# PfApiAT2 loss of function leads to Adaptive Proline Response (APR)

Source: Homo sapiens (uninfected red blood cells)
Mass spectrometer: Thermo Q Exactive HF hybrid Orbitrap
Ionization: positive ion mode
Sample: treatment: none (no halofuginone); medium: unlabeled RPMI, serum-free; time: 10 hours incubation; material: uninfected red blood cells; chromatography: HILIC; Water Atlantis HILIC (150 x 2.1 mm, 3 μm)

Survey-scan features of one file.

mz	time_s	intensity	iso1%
83.392	327	4.0e5	-
772.525	327	3.1e5	44
86.731	327	3.0e5	-
518.889	327	2.9e5	54
86.507	327	2.4e5	-
469.295	327	2.4e5	63
611.539	327	2.0e5	-
788.520	328	6.4e5	-
484.282	328	2.9e5	29
108.081	328	9.2e5	-
83.616	328	8.6e5	-
83.060	328	2.2e5	-
74.096	328	7.0e5	-
766.571	328	3.5e5	51
789.524	328	3.4e5	-
80.501	329	2.1e5	-
790.536	329	1.3e6	-
738.542	329	5.7e5	42
764.555	329	2.0e5	-
791.539	330	6.0e5	-
80.502	330	4.1e5	-
85.169	330	2.4e5	-
792.551	330	1.3e6	51
794.567	331	1.4e6	45
138.055	331	6.6e5	-
722.511	331	4.3e5	53
796.582	331	8.5e5	51
85.393	331	4.4e5	-
74.096	331	8.0e5	-
84.946	331	2.9e5	-
728.557	332	1.5e6	44
186.076	332	1.1e6	-
284.331	332	9.9e5	23
513.387	332	8.5e5	55
783.606	332	4.8e5	32
338.341	332	4.3e5	-
730.573	332	1.5e6	49
755.572	332	7.1e5	34
762.503	332	3.2e5	54
754.535	332	3.1e5	41
82.390	332	3.6e5	-
771.566	332	3.1e5	-
82.279	333	9.3e5	-
599.503	333	3.2e5	43
82.278	333	3.8e5	-
214.099	333	2.0e5	-
726.539	333	1.7e6	45
204.086	333	1.7e6	8
738.505	333	5.9e5	51
82.727	334	2.4e5	-
362.341	334	2.3e5	28
83.060	334	2.2e5	-
772.583	334	2.2e5	45
700.526	334	1.1e6	42
138.055	334	9.1e5	9
144.065	334	2.0e5	-
136.061	335	9.7e5	-
168.065	335	4.1e5	10
82.503	335	3.9e5	-
79.836	335	7.7e5	-
79.835	335	2.6e5	-
242.284	336	1.1e6	15
732.552	336	3.8e5	38
565.352	336	3.7e5	44
74.096	336	9.9e5	-
577.519	336	7.4e5	-
79.948	336	3.5e5	-
730.536	336	2.1e5	53
108.081	337	9.2e5	-
361.365	337	6.0e5	-
79.612	337	5.8e5	-
349.183	337	4.9e5	18
83.576	337	4.2e5	-
575.503	337	3.1e5	-
578.522	337	2.9e5	-
74.096	337	9.6e5	-
79.724	337	2.2e5	-
327.201	338	1.6e6	-
714.505	338	7.9e5	45
98.512	338	1.1e6	-
159.969	338	1.1e6	-
172.956	338	8.8e5	-
113.964	338	5.8e5	-
131.930	338	5.7e5	-
110.020	338	4.4e5	-
184.985	338	4.1e5	-
174.953	338	2.5e5	-
704.557	338	4.4e5	46
338.341	338	3.3e5	-
704.521	338	2.3e5	40
690.505	339	6.7e5	41
491.308	339	3.0e5	75
328.204	339	2.4e5	-
205.068	339	5.6e5	-
688.490	339	2.5e5	39
632.170	339	2.0e5	-
692.521	339	9.9e5	38
536.403	339	2.9e5	35
678.175	339	2.5e5	-
256.299	339	2.1e5	-
